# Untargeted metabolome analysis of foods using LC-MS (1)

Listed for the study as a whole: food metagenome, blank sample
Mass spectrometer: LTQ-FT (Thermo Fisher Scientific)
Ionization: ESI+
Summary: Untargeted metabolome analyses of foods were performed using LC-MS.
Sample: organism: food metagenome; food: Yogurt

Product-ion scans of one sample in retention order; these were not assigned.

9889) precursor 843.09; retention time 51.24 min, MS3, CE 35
(255.2583 5)
(319.3889 6)
(340.1595 6)
(391.3561 20)
(408.7736 9)
(417.8362 17)
(436.5999 11)
(453.2852 42)
(454.4273 10)
(566.2878 52)
(621.7858 26)
(635.3939 100)
(636.5111 12)
(649.5682 12)
(653.4136 35)
(735.5425 8)
(752.6442 65)
(777.7177 20)
(786.6500 23)
(787.4399 16)
(790.5673 16)
(816.7336 58)
(832.5368 27)

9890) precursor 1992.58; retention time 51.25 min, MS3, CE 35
(1916.4221 7)
(1929.5732 5)
(1933.3735 14)
(1935.4731 23)
(1938.4573 4)
(1939.8218 3)
(1942.5620 11)
(1951.3865 4)
(1953.9070 7)
(1957.5491 18)
(1959.8767 8)
(1968.6643 26)
(1974.2537 15)
(1981.6255 5)
(1982.8208 6)
(1985.4460 100)
(1990.5735 10)

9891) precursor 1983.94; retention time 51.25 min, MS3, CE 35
(1625.8369 7)
(1833.0430 3)
(1861.5498 4)
(1880.9536 4)
(1883.1970 4)
(1909.3865 25)
(1913.9084 5)
(1915.1316 3)
(1924.5405 6)
(1927.4973 3)
(1928.9609 4)
(1931.2832 12)
(1935.0850 100)
(1938.3140 28)
(1943.3140 4)
(1944.0969 4)
(1947.9148 4)
(1949.1687 3)
(1953.0540 5)
(1954.6189 4)
(1955.7424 3)
(1957.7773 15)
(1965.5562 5)
(1966.5547 23)
(1967.7852 8)
(1969.0166 7)
(1970.0627 6)
(1973.1711 29)
(1974.3025 7)
(1977.9109 14)

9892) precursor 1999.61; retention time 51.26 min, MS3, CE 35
(1766.0913 3)
(1870.1748 7)
(1870.7913 25)
(1890.3386 4)
(1893.0713 13)
(1899.9739 3)
(1913.7864 14)
(1917.4768 12)
(1920.6682 4)
(1926.0125 3)
(1928.5452 8)
(1936.2373 3)
(1936.9670 4)
(1940.0378 13)
(1944.2188 5)
(1944.9739 4)
(1948.0803 13)
(1949.6655 30)
(1960.3503 10)
(1968.8164 6)
(1972.0183 35)
(1973.4758 12)
(1975.4709 10)
(1977.4866 35)
(1978.5872 23)
(1982.2812 4)
(1984.3926 100)
(1990.5320 7)
(1991.7598 5)
(1993.5967 7)
(1996.6765 14)
(1997.7932 10)

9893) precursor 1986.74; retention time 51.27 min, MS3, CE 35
(1873.8596 4)
(1898.1145 5)
(1903.9143 11)
(1905.2322 9)
(1907.1328 8)
(1924.7629 3)
(1936.2546 5)
(1941.5247 45)
(1956.0808 6)
(1963.1174 6)
(1975.1067 3)
(1979.2820 5)
(1981.9841 10)
(1983.0520 4)
(1984.3245 100)

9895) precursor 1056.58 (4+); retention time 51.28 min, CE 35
(324.6061 3)
(979.6520 3)
(1003.0239 5)
(1012.6030 7)
(1099.1808 3)
(1165.4169 5)
(1265.0076 4)
(1689.3961 4)
(1755.1604 4)
(1880.3147 3)
(1898.0797 10)
(1909.3214 19)
(1922.8811 5)
(1928.1691 7)
(1932.3893 4)
(1933.0266 28)
(1937.6986 3)
(1944.3246 4)
(1947.8297 5)
(1952.6041 12)
(1957.5564 6)
(1958.4745 5)
(1960.6752 12)
(1965.0533 16)
(1965.7748 7)
(1967.5665 10)
(1972.8300 13)
(1978.9615 6)
(1985.8337 100)
(1989.6760 39)
(1990.8646 3)
(1995.2128 4)
(1996.2096 36)
(1997.2665 40)
(1999.6648 4)

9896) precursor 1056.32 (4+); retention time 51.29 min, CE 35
(997.0522 7)
(1543.2666 5)
(1844.1823 27)
(1846.3801 4)
(1880.0121 4)
(1884.5924 5)
(1904.7242 3)
(1917.2278 8)
(1920.5648 4)
(1940.6775 16)
(1941.2850 74)
(1949.8391 11)
(1951.7902 33)
(1954.9392 4)
(1955.5702 5)
(1956.4537 27)
(1959.4591 10)
(1960.2903 100)
(1966.5631 8)
(1967.5262 8)
(1976.1711 16)
(1979.2462 4)
(1980.2620 20)
(1982.3601 6)
(1983.6223 8)
(1984.3663 11)
(1985.7494 93)
(1993.6879 5)
(1994.7209 7)
(1996.5457 16)
(1999.0905 3)
(1999.9622 5)

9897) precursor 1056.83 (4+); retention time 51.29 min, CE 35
(682.7767 7)
(827.5491 7)
(891.5806 9)
(926.3599 9)
(941.6544 6)
(955.5554 8)
(970.5586 23)
(979.6766 9)
(988.0684 10)
(988.8401 15)
(1000.9108 7)
(1003.3417 40)
(1010.5535 11)
(1012.3816 16)
(1026.9568 9)
(1032.6340 16)
(1132.5662 17)
(1137.2593 10)
(1182.3330 17)
(1213.7181 8)
(1214.9092 8)
(1306.1273 19)
(1307.9193 9)
(1334.5941 9)
(1455.1879 7)
(1500.9183 7)
(1504.5167 26)
(1924.5870 15)
(1934.0143 100)
(1942.8884 9)
(1955.4071 17)
(1969.0101 50)
(1989.0760 8)
(1991.9447 11)
(1995.6085 64)
(1996.6354 6)

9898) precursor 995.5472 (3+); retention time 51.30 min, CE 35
(652.5338 10)
(960.6332 6)
(1679.6550 6)
(1882.6547 8)
(1888.7662 5)
(1902.6985 5)
(1916.0153 6)
(1917.2063 74)
(1920.2821 30)
(1931.3840 18)
(1934.3810 15)
(1937.6482 20)
(1938.4608 5)
(1947.3846 100)
(1959.2008 6)
(1960.7098 12)
(1963.0443 10)
(1964.6194 23)
(1966.8636 23)
(1971.2161 36)
(1972.2058 39)
(1974.8058 20)
(1976.7302 14)
(1980.8246 17)
(1983.0969 52)
(1984.1600 21)
(1985.2518 18)
(1986.1658 28)
(1987.3103 61)
(1989.5892 17)
(1990.5914 16)
(1993.0844 85)
(1995.7874 31)
(1996.6864 7)
(1998.9220 22)
(1999.6394 40)

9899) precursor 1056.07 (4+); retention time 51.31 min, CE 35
(603.6348 6)
(638.0732 9)
(811.6382 6)
(940.8234 9)
(1265.5662 6)
(1817.0167 18)
(1833.3768 9)
(1858.4291 6)
(1862.4847 7)
(1865.9797 6)
(1872.3748 15)
(1882.8168 9)
(1889.4347 11)
(1892.4076 6)
(1898.0995 8)
(1922.7941 70)
(1941.4208 13)
(1942.1520 7)
(1945.0935 11)
(1946.6257 100)
(1949.0785 8)
(1951.1027 56)
(1958.4620 10)
(1960.8588 6)
(1966.5247 7)
(1967.8312 54)
(1968.7942 9)
(1970.1583 17)
(1972.3539 20)
(1974.7958 8)
(1981.5240 32)
(1987.7047 51)
(1989.7194 11)
(1992.0714 6)
(1996.6194 9)
(1997.6022 15)

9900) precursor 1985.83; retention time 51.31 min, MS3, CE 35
(1871.2173 8)
(1875.0049 9)
(1877.4998 36)
(1879.0439 49)
(1885.2688 18)
(1887.3469 16)
(1892.3254 8)
(1897.7268 49)
(1907.0125 21)
(1908.0688 100)
(1911.0193 9)
(1922.0623 34)
(1923.0706 11)
(1930.8098 20)
(1936.4497 16)
(1940.6802 33)
(1944.4890 50)
(1945.3076 45)
(1951.2786 17)
(1954.4890 18)
(1955.5588 20)
(1957.3005 29)
(1958.2214 12)
(1960.0977 15)
(1963.0017 16)
(1964.3264 13)
(1966.2366 83)
(1968.5076 38)
(1969.6763 64)
(1971.8220 56)
(1972.9888 38)
(1975.6624 18)
(1977.2883 37)
(1980.1528 13)
(1981.4719 56)
(1983.5955 33)

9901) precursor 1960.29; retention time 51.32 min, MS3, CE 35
(1726.9246 6)
(1803.8792 10)
(1827.6968 4)
(1835.3640 9)
(1841.1128 42)
(1847.4619 8)
(1853.6057 7)
(1861.8457 6)
(1871.0002 100)
(1875.6792 18)
(1888.0312 4)
(1893.7896 4)
(1906.3103 4)
(1908.0850 52)
(1908.7104 22)
(1910.9792 8)
(1911.6924 4)
(1913.2388 51)
(1913.9324 8)
(1922.9231 7)
(1923.7346 7)
(1925.9551 8)
(1926.7571 4)
(1927.8142 43)
(1929.5251 8)
(1932.1084 18)
(1933.1533 4)
(1935.7351 4)
(1939.8894 21)
(1942.6062 37)
(1945.6438 7)
(1946.5610 15)
(1950.7722 7)
(1956.6575 22)
(1957.8845 46)
(1958.6570 5)
